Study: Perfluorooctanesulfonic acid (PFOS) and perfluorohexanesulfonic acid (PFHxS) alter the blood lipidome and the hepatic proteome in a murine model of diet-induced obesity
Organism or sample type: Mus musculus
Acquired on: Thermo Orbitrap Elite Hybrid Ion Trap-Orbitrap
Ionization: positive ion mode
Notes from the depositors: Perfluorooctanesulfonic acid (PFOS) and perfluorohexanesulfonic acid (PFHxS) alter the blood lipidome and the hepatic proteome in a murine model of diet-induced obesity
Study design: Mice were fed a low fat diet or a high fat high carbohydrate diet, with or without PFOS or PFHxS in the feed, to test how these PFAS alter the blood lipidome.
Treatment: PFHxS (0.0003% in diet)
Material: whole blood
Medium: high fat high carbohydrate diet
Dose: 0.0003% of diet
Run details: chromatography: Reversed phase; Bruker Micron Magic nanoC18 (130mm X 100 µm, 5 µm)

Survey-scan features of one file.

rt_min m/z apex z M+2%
33.53 431.261 8.1e3 1 -
33.53 503.318 2.7e3 - -
33.53 769.493 1.6e3 - -
33.53 351.087 1.4e3 - -
33.53 439.230 1.4e3 - -
33.53 437.214 1.2e3 - -
33.53 592.373 1.2e3 - -
33.53 419.181 1.2e3 - -
33.53 637.107 1.1e3 - -
33.53 699.471 1.1e3 - -
33.53 389.194 1.0e3 - -
33.53 571.345 1.0e3 - -
33.53 426.218 9.1e2 - -
33.53 637.415 9.1e2 - -
33.58 680.426 2.5e3 2 -
33.58 442.301 1.7e3 - -
33.58 409.115 1.7e3 - -
33.58 470.794 1.4e3 - -
33.58 459.803 1.3e3 - -
33.58 781.186 1.1e3 - -
33.58 766.471 1.0e3 - -
33.58 373.274 8.6e2 - -
33.60 425.287 1.0e4 - -
33.60 393.086 1.0e4 1 -
33.60 351.178 5.4e3 - -
33.60 627.244 2.9e3 - -
33.60 365.136 2.4e3 - -
33.60 464.283 2.2e3 - -
33.60 379.172 2.1e3 - -
33.60 373.139 2.0e3 - -
33.60 721.942 1.4e3 - -
33.60 831.549 1.4e3 - -
33.60 467.261 1.1e3 - -
33.60 514.820 1.1e3 - -
33.60 363.022 1.1e3 - -
33.60 395.241 1.0e3 - -
33.60 421.183 9.9e2 - -
33.65 475.018 3.8e3 1 -
33.65 480.278 3.2e3 - -
33.65 401.036 3.0e3 - -
33.65 357.203 2.3e3 - -
33.65 397.183 1.8e3 - -
33.65 400.020 1.5e3 - -
33.65 394.083 1.4e3 - -
33.65 350.166 1.2e3 - -
33.65 538.218 1.1e3 - -
33.65 660.400 1.1e3 - -
33.65 435.199 9.7e2 - -
33.65 465.246 9.6e2 - -
33.65 443.225 9.3e2 - -
33.65 741.980 7.8e2 - -
33.73 462.267 1.8e4 1 -
33.73 361.025 1.6e4 - -
33.73 427.148 6.3e3 1 -
33.73 538.280 5.6e3 1 -
33.73 365.193 4.0e3 - -
33.73 409.138 3.7e3 - -
33.73 363.177 3.7e3 - -
33.73 503.134 3.5e3 - -
33.73 516.298 2.9e3 - -
33.73 560.261 2.8e3 - -
33.73 498.287 2.7e3 - -
33.73 365.157 2.5e3 - -
33.73 415.273 2.4e3 - -
33.73 554.245 2.1e3 - -
33.73 493.047 2.1e3 - -
33.73 353.158 1.9e3 - -
33.73 533.325 1.7e3 - -
33.73 517.298 1.6e3 - -
33.73 520.270 1.4e3 - -
33.73 369.225 1.4e3 - -
33.73 359.219 1.3e3 - -
33.73 702.407 1.2e3 - -
33.73 405.166 1.0e3 - -
33.75 387.155 1.3e4 1 -
33.75 455.225 4.7e3 - -
33.75 381.188 3.5e3 - -
33.75 413.168 2.8e3 - -
33.75 363.214 1.8e3 - -
33.75 369.124 1.7e3 - -
33.75 363.141 1.6e3 - -
33.75 405.188 1.3e3 - -
33.75 445.240 1.3e3 - -
33.75 746.967 1.1e3 - -
33.75 351.251 9.1e2 - -
33.79 413.096 6.3e3 - -
33.79 426.291 2.2e3 - -
33.79 383.240 1.3e3 - -
33.79 669.404 1.3e3 - -
33.79 427.068 1.2e3 - -
33.79 484.249 1.2e3 - -
33.79 381.152 1.1e3 - -
33.79 564.107 9.8e2 - -
33.79 455.313 9.5e2 - -
33.79 663.428 9.1e2 - -
33.83 365.106 2.1e3 - -
33.83 743.497 1.7e3 - -
33.83 387.235 1.5e3 - -
33.83 495.284 1.4e3 - -
33.83 448.781 1.2e3 - -
